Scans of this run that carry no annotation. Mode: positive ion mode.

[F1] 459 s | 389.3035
109.0337(25)  135.0471(31)  146.9912(28)  148.1180(27)  149.0262(33)  169.0538(34)  169.9931(32)  238.9650(25)  299.0608(31)  319.3075(31)  328.1060(32)  331.1586(38)  341.2162(33)  367.1908(28)  371.2831(28)  381.7356(31)  387.2025(25)  389.3022(999)

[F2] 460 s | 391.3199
109.0595(71)  182.8956(55)  184.8830(62)  255.1571(69)  271.0986(37)  275.0989(37)  335.1131(55)  348.3411(55)  366.3064(39)  367.1689(55)  382.2457(44)  389.2436(161)  389.3013(124)  391.3184(999)

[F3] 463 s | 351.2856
75.0287(56)  85.0452(46)  97.1029(148)  123.1147(58)  142.0753(63)  184.0678(56)  223.0920(61)  230.1532(44)  235.1917(73)  259.2020(56)  265.2766(51)  271.2664(80)  331.3088(80)  333.2743(58)  341.7361(51)  342.8413(46)  349.1518(83)  351.2895(999)

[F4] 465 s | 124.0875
83.0581(16)  124.0868(999)

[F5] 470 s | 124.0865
93.9511(23)  124.0867(999)

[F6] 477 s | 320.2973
82.0654(99)  85.0305(119)  98.9714(75)  118.0663(105)  119.0872(88)  122.0950(82)  124.0780(122)  185.8880(65)  203.0490(68)  215.1082(68)  255.8518(58)  292.2206(58)  292.2966(387)  293.2996(65)  320.2981(999)

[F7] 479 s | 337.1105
80.9481(607)  121.0730(928)  126.0996(785)  132.0877(714)  157.1045(749)  170.9909(749)  184.1569(999)  186.8817(749)  189.0069(749)  202.9910(821)  241.0367(642)  252.2401(857)  283.2427(821)  317.3048(642)  321.3165(642)  335.2057(821)

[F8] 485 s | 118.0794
104.9397(999)

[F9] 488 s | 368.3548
81.0697(76)  95.0825(97)  100.0779(149)  113.0548(73)  179.0702(70)  215.1767(79)  268.3012(134)  300.0527(94)  320.3391(73)  333.3414(119)  338.3536(73)  339.1472(104)  343.1070(88)  350.3473(104)  352.3593(405)  366.0602(88)  366.1329(85)  368.3535(999)

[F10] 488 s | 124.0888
83.0464(21)  83.0594(31)  108.0428(21)  115.9639(17)  124.0866(999)

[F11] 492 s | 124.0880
83.0611(24)  114.0145(22)  124.0870(999)

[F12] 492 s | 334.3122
96.0794(117)  109.0944(138)  111.0331(138)  124.0746(172)  130.9697(241)  134.0634(145)  149.0631(269)  179.1407(186)  185.1354(220)  270.1069(152)  278.1247(145)  306.2361(152)  306.3183(723)  307.3206(138)  308.3247(124)  316.2917(131)  332.2028(214)  334.3144(999)

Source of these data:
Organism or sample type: Homo sapiens
Instrument: impact
Study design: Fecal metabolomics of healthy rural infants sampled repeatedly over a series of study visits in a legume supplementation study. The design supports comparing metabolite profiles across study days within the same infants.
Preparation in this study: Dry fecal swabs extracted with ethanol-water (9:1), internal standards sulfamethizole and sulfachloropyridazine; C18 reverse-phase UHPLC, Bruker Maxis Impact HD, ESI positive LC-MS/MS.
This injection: method: C18 reverse phase, ESI positive, Maxis Impact HD; extract: ethanol-water (9:1); clinical group: healthy; time: day 2; material: feces
Title: Malawi Legume Study
Keywords: Stool, metabolomics
